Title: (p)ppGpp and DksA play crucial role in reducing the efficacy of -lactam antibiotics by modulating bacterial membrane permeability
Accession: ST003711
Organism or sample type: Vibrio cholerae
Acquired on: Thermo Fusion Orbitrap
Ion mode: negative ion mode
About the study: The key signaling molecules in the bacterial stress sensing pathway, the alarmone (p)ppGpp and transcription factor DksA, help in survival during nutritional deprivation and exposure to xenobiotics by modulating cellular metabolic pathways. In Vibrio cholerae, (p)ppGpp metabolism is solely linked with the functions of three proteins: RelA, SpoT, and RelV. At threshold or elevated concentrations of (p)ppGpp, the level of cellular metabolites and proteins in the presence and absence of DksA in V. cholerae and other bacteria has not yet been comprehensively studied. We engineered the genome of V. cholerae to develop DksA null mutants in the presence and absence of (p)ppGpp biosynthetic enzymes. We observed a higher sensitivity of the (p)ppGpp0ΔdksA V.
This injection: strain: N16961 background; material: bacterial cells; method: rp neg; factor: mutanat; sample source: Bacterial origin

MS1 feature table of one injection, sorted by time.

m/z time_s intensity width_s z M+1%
209.9491 115 1.3e4 253 - -
388.8914 115 8.0e3 265 - -
365.8494 115 5.0e3 35 - -
159.8937 115 4.6e3 150 - -
159.8600 115 4.4e3 23 - -
266.8509 115 4.1e3 173 - -
264.9140 115 3.8e3 18 - -
313.9379 115 3.1e3 9 - -
427.8587 115 3.0e3 12 - -
505.8190 115 2.9e3 19 - -
146.9612 116 1.4e4 131 - -
169.8336 116 8.1e3 37 - -
177.8447 116 5.0e3 122 - -
560.7934 116 3.6e3 44 - -
161.8756 116 3.6e3 16 - -
113.9260 118 4.6e3 41 - -
247.9237 118 4.3e3 16 - -
342.8914 118 3.2e3 37 - -
373.8209 118 2.7e3 14 - -
235.9605 120 3.9e3 30 - -
91.0545 120 3.0e3 12 - -
153.9124 120 2.9e3 28 - -
91.2349 122 7.1e3 12 - -
182.9547 122 4.6e3 23 - -
188.9420 122 4.4e3 25 - -
171.8318 122 4.1e3 21 - -
309.8701 122 4.0e3 90 - -
226.8998 122 3.2e3 25 - -
90.7730 123 5.9e3 32 - -
413.8818 123 3.9e3 25 - -
420.2508 123 3.3e3 21 - -
174.9263 123 2.6e3 16 - -
151.0399 125 4.5e3 9 - -
179.8418 125 4.0e3 87 - -
385.8678 125 4.0e3 67 - -
246.9264 125 4.0e3 21 - -
220.8453 127 4.6e3 189 - -
196.9264 127 4.3e3 30 - -
155.8655 127 3.5e3 16 - -
150.9162 127 3.4e3 30 - -
211.9081 127 3.3e3 11 - -
352.8814 127 3.2e3 12 - -
105.9357 127 2.9e3 9 - -
138.8902 127 2.8e3 14 - -
186.9294 129 5.1e3 119 - -
341.9330 129 3.0e3 14 - -
169.0869 129 2.6e3 14 - -
73.0293 131 4.9e3 27 - -
142.9961 132 1.1e4 133 - -
291.8652 132 4.7e3 23 - -
213.8831 132 4.5e3 28 - -
136.8630 134 1.0e4 60 - -
118.0225 134 4.3e3 23 - -
88.0119 134 4.1e3 23 - -
301.9183 134 4.0e3 41 - -
273.8841 134 3.9e3 30 - -
387.1146 134 3.2e3 60 - -
259.0226 134 2.9e3 25 - -
233.9470 136 5.4e3 101 - -
179.0349 136 3.7e3 19 - -
257.9187 136 3.6e3 32 - -
257.9587 136 3.2e3 23 - -
507.8761 138 5.6e3 96 - -
217.8501 138 5.4e3 67 - -
193.0353 138 5.3e3 168 - -
157.8629 138 5.3e3 161 - -
250.8876 138 3.8e3 35 - -
104.9283 138 3.7e3 25 - -
316.8747 138 3.2e3 28 - -
125.0243 138 2.7e3 25 - -
91.0142 139 1.6e4 9 - -
185.8656 139 6.1e3 110 - -
259.8778 139 4.5e3 19 - -
379.8209 139 4.1e3 12 - -
161.8756 139 2.7e3 25 - -
113.0002 139 2.6e3 14 - -
392.8685 141 8.1e3 289 - -
196.9437 141 7.0e3 11 - -
91.2348 141 5.9e3 32 - -
324.8589 141 4.6e3 99 - -
232.9148 141 4.1e3 14 - -
445.8316 141 3.4e3 21 - -
314.8519 141 3.0e3 9 - -
222.8423 141 2.5e3 16 - -
90.9928 143 1.4e4 16 - -
433.8369 143 5.0e3 124 - -
247.8925 143 4.1e3 32 - -
313.9380 143 3.6e3 21 - -
300.9025 143 3.6e3 9 - -
268.8480 143 3.5e3 11 - -
170.9433 143 3.5e3 18 - -
139.0399 143 3.0e3 16 - -
182.9546 143 2.7e3 7 - -
139.0035 143 2.5e3 25 - -
191.9306 145 4.5e3 41 - -
172.9578 145 3.6e3 19 - -
121.9044 145 3.4e3 62 - -
94.9948 145 3.4e3 19 - -
129.8671 145 3.2e3 11 - -
191.0197 145 2.6e3 18 - -
246.9653 146 4.8e3 74 - -
162.9334 146 4.3e3 28 - -
244.9855 146 3.3e3 28 - -
660.7094 146 3.1e3 12 - -
482.7771 146 2.9e3 21 - -
246.8865 146 2.8e3 14 - -
289.8902 148 2.9e3 12 - -
255.9185 148 2.7e3 14 - -
218.8763 150 4.7e3 23 - -
595.6640 150 4.4e3 67 - -
281.8540 150 2.9e3 16 - -
176.9603 150 2.6e3 21 - -
88.9879 152 1.0e4 108 - -
94.9249 154 4.7e3 19 - -
420.8688 154 4.0e3 42 - -
350.9284 154 3.0e3 23 - -
196.9264 154 2.6e3 16 - -
145.9235 154 2.5e3 12 - -
76.0119 155 6.3e3 145 - -
165.8943 155 5.6e3 51 - -
365.8890 155 5.2e3 42 - -
265.8900 155 3.9e3 28 - -
514.8936 155 3.9e3 48 - -
216.8709 155 2.9e3 9 - -
91.0546 155 2.9e3 18 - -
84.0089 155 2.8e3 21 - -
142.9750 155 2.7e3 16 - -
91.0143 157 1.6e4 21 - -
173.0066 157 6.9e3 108 - -
173.5506 157 6.1e3 16 - -
343.9062 157 4.3e3 113 - -
384.8624 157 3.5e3 25 - -
241.9116 157 2.5e3 14 - -
387.8756 159 5.2e3 46 - -
324.8464 159 4.2e3 12 - -
385.8680 159 4.2e3 12 - -
156.8947 159 3.9e3 19 - -
171.8316 159 2.6e3 23 - -
113.0002 159 2.5e3 12 - -
336.8906 159 2.3e3 12 - -
410.8127 161 5.1e3 41 - -
201.8021 161 4.4e3 131 - -
173.1182 161 4.2e3 64 - -
273.8842 161 3.4e3 16 - -
264.9346 161 3.4e3 48 - -
258.9522 161 3.0e3 19 - -
257.9189 162 3.1e3 37 - -
135.9463 162 2.9e3 12 - -
167.8366 164 7.9e3 154 - -
196.9437 164 6.0e3 30 - -
159.8599 164 3.1e3 9 - -
360.8577 164 2.7e3 14 - -
247.9238 166 4.0e3 64 - -
88.0119 166 3.4e3 16 - -
433.8716 166 2.5e3 12 - -
269.8452 168 7.0e3 42 - -
274.8591 168 4.4e3 78 - -
201.1133 168 4.3e3 35 - -
152.9253 168 4.0e3 16 - -
165.9291 168 4.0e3 41 - -
259.0226 168 3.4e3 21 - -
246.9267 168 2.7e3 11 - -
91.0141 169 1.3e4 7 - -
420.2506 169 5.1e3 28 - -
91.2349 171 6.4e3 19 - -
437.8487 173 4.5e3 42 - -
257.9191 173 4.4e3 12 - -
183.9131 173 4.2e3 23 - -
165.8438 173 4.2e3 48 - -
341.9329 173 3.7e3 44 - -
441.8086 173 2.6e3 11 - -
324.9427 175 4.9e3 219 - -
170.9440 175 4.8e3 21 - -
135.0302 175 3.2e3 34 - -
172.0978 175 3.2e3 28 - -
216.8710 175 3.0e3 16 - -
235.9606 177 3.6e3 12 - -
574.7600 177 3.0e3 25 - -
336.8908 177 3.0e3 7 - -
250.1450 177 2.8e3 14 - -
172.9578 177 2.6e3 12 - -
128.8779 177 2.5e3 23 - -
146.0458 177 2.3e3 14 - -
313.9381 178 5.1e3 27 - -
182.9546 178 4.1e3 42 - -
413.8814 178 3.3e3 25 - -
155.0713 178 3.0e3 23 - -
130.9575 178 2.5e3 7 - -
90.9957 180 7.5e3 11 - -
475.8375 180 4.3e3 34 - -
261.8925 180 3.5e3 35 - -
170.9436 180 3.3e3 19 - -
95.0249 180 2.7e3 19 - -
91.0551 180 2.5e3 12 - -
150.9162 180 2.3e3 16 - -
90.9927 182 1.6e4 27 - -
173.1183 182 3.3e3 12 - -
228.9635 182 3.3e3 9 - -
287.9056 182 3.0e3 14 - -
196.9438 184 5.2e3 46 - -
90.9526 184 3.4e3 46 - -
332.9221 184 2.8e3 14 - -
162.9334 184 2.7e3 39 - -
129.8671 184 2.5e3 9 - -
94.9948 185 4.4e3 35 - -
215.8868 185 3.3e3 25 - -
282.8802 187 4.3e3 23 - -
191.9306 187 4.1e3 62 - -
118.9319 187 4.0e3 11 - -
524.8664 187 4.0e3 16 - -
528.8434 187 4.0e3 39 - -
146.0457 187 3.9e3 14 - -
111.0085 187 3.6e3 18 - -
297.8619 187 3.6e3 21 - -
185.1182 187 3.0e3 11 - -
387.8757 187 2.7e3 21 - -
168.8870 187 2.3e3 14 - -
91.2346 189 6.5e3 12 - -
90.7729 189 6.1e3 53 - -
161.8756 189 3.7e3 35 - -
226.9949 189 3.5e3 37 - -
155.0348 189 2.6e3 11 - -
90.7737 191 5.3e3 14 - -
106.9435 191 4.8e3 21 - -
433.8720 191 3.0e3 30 - -
141.0190 192 4.0e3 57 - -
257.9190 192 3.1e3 11 - -
156.0301 192 3.1e3 21 - -
91.0118 194 9.6e3 25 - -
183.9131 194 4.7e3 53 - -
155.0712 194 3.9e3 16 - -
292.8702 194 3.9e3 25 - -
334.8803 194 3.2e3 44 - -
278.8534 194 3.1e3 16 - -
165.8439 196 3.9e3 32 - -
73.0293 198 4.6e3 119 - -
384.8623 198 3.3e3 14 - -
352.8813 198 3.2e3 18 - -
156.0665 198 2.7e3 19 - -
391.8969 200 4.2e3 14 - -
329.8386 200 3.8e3 34 - -
327.8774 200 3.6e3 51 - -
301.9184 200 3.5e3 25 - -
156.8947 200 3.2e3 41 - -
324.8465 200 2.6e3 25 - -
211.9466 200 2.6e3 16 - -
186.9339 201 4.5e3 50 - -
314.8520 201 3.0e3 11 - -
201.1133 201 2.8e3 9 - -
297.8274 201 2.6e3 12 - -
420.8688 203 4.9e3 69 - -
257.9189 203 4.5e3 9 - -
127.0016 203 3.4e3 46 - -
282.8802 203 3.3e3 34 - -
110.9851 203 3.3e3 16 - -
420.2509 203 3.2e3 7 - -
199.0976 205 4.7e3 51 - -
90.9527 205 3.0e3 25 - -
401.8523 205 2.6e3 9 - -
511.7924 207 5.2e3 142 - -
118.9323 207 4.3e3 27 - -
617.2246 207 3.5e3 138 - -
311.9438 207 3.3e3 16 - -
188.9419 207 3.2e3 19 - -
377.8440 207 2.6e3 11 - -
152.9253 207 2.4e3 19 - -
253.8269 208 5.7e3 175 - -
244.9856 208 4.4e3 188 - -
479.8690 208 2.9e3 12 - -
324.8810 210 8.5e3 170 - -
421.8837 210 8.2e3 97 - -
443.8312 210 4.5e3 19 - -
90.9953 212 8.8e3 14 - -
359.8712 212 4.7e3 65 - -
269.9065 212 4.1e3 41 - -
111.0086 212 4.1e3 18 - -
437.8486 212 3.9e3 101 - -
107.9937 212 3.2e3 12 - -
624.8039 212 3.0e3 11 - -
509.7964 212 3.0e3 30 - -
91.0142 214 1.6e4 9 - -
276.9238 214 2.5e3 16 - -
343.8674 215 5.9e3 34 - -
94.9248 215 4.5e3 48 - -
248.8871 215 3.8e3 37 - -
403.8787 217 6.1e3 216 - -
217.8501 217 4.9e3 80 - -
136.8927 217 4.5e3 58 - -
282.9410 217 3.7e3 25 - -
92.0097 217 2.6e3 16 - -
136.8630 219 8.3e3 23 - -
433.8370 219 4.8e3 55 - -
235.9605 219 4.0e3 42 - -
174.8286 219 3.5e3 12 - -
574.7599 219 2.9e3 39 - -
678.0958 221 1.5e4 30 1 27
143.8650 221 4.6e3 74 - -
343.9063 221 4.1e3 67 - -
169.0870 221 2.5e3 12 - -
177.0404 223 4.1e3 119 - -
195.8552 223 3.5e3 37 - -
340.8996 223 3.3e3 25 - -
91.0115 224 1.1e4 51 - -
90.7736 224 7.0e3 11 - -
228.9634 224 3.3e3 27 - -
582.8811 224 3.2e3 23 - -
139.0035 224 2.9e3 39 - -
201.1132 224 2.6e3 19 - -
223.9020 226 4.6e3 65 - -
171.8319 226 4.1e3 9 - -
291.8837 226 3.3e3 18 - -
216.9373 226 3.2e3 16 - -
214.9534 226 2.9e3 23 - -
151.0399 226 2.7e3 16 - -
91.0141 228 1.4e4 19 - -
114.9896 228 6.2e3 42 - -
256.8221 228 5.1e3 117 - -
393.8498 228 4.5e3 85 - -
196.9436 228 4.3e3 18 - -
240.9288 228 4.0e3 16 - -
250.9210 228 3.4e3 37 - -
130.9440 230 1.4e4 28 - -
439.8886 230 9.8e3 310 - -
263.8557 230 5.7e3 35 - -
115.0147 230 4.5e3 55 - -
124.8944 230 3.6e3 16 - -
106.9435 230 3.1e3 44 - -
164.0352 230 3.1e3 12 - -
297.8619 230 3.1e3 28 - -
162.9398 230 2.6e3 14 - -
178.0873 231 6.4e3 21 - -
387.8758 231 4.2e3 30 - -
88.0120 231 4.0e3 46 - -
118.9324 231 3.5e3 30 - -
123.0198 231 3.3e3 35 - -
126.0307 231 3.2e3 16 - -
345.8941 231 3.1e3 12 - -
341.9329 231 2.8e3 16 - -
243.9471 231 2.6e3 18 - -
238.1086 233 8.2e3 19 - -
258.8192 233 5.6e3 166 - -
317.8925 233 4.0e3 34 - -
303.8963 233 3.4e3 27 - -
177.8447 233 3.1e3 42 - -
179.0349 235 4.9e3 51 - -
281.8540 235 4.2e3 41 - -
174.8871 235 3.9e3 58 - -
190.8883 235 3.7e3 25 - -
292.8701 235 3.6e3 11 - -
257.9190 235 3.4e3 41 - -
313.9381 235 3.3e3 11 - -
158.0457 235 3.0e3 35 - -
475.8374 237 5.3e3 76 - -
314.8521 237 3.4e3 19 - -
90.9525 237 2.8e3 18 - -
344.9114 237 2.8e3 21 - -
90.9953 238 1.0e4 12 - -
85.0293 238 4.4e3 18 - -
135.0310 238 3.2e3 30 - -
417.8999 238 2.5e3 21 - -
136.8628 240 8.1e3 14 - -
361.8724 240 5.4e3 203 - -
308.9164 240 4.8e3 28 - -
524.8663 240 4.1e3 28 - -
165.8438 240 2.8e3 14 - -
349.8592 240 2.6e3 21 - -
324.8463 240 2.6e3 16 - -
342.9479 242 3.4e3 34 - -
603.6614 244 1.1e4 18 2 60
385.8738 244 4.1e3 78 - -
222.9501 244 3.8e3 30 - -
112.0038 244 3.5e3 25 - -
91.0545 244 3.1e3 28 - -
90.9927 246 1.7e4 19 - -
443.8656 246 1.2e4 271 - -
146.9317 246 4.4e3 34 - -
153.8998 246 4.2e3 39 - -
76.0119 246 4.0e3 14 - -
306.9244 246 3.6e3 12 - -
176.9602 246 3.6e3 14 - -
156.0301 246 3.4e3 41 - -
227.9668 246 3.1e3 32 - -
104.9281 246 2.5e3 21 - -
91.2350 247 8.1e3 11 - -
172.9578 247 4.0e3 18 - -
185.1183 247 3.7e3 37 - -
391.8882 247 3.7e3 16 - -
188.9419 247 3.2e3 12 - -
460.8560 249 6.9e3 129 - -
107.9936 249 4.2e3 28 - -
159.9818 249 4.1e3 35 - -
605.8882 249 4.0e3 27 - -
146.9340 249 3.5e3 11 - -
363.8930 249 2.9e3 14 - -
372.9028 249 2.7e3 9 - -
100.0038 251 6.1e3 85 - -
189.8611 251 3.1e3 18 - -
114.9897 253 8.3e3 58 - -
197.8522 253 6.0e3 282 - -
248.8872 253 4.2e3 181 - -
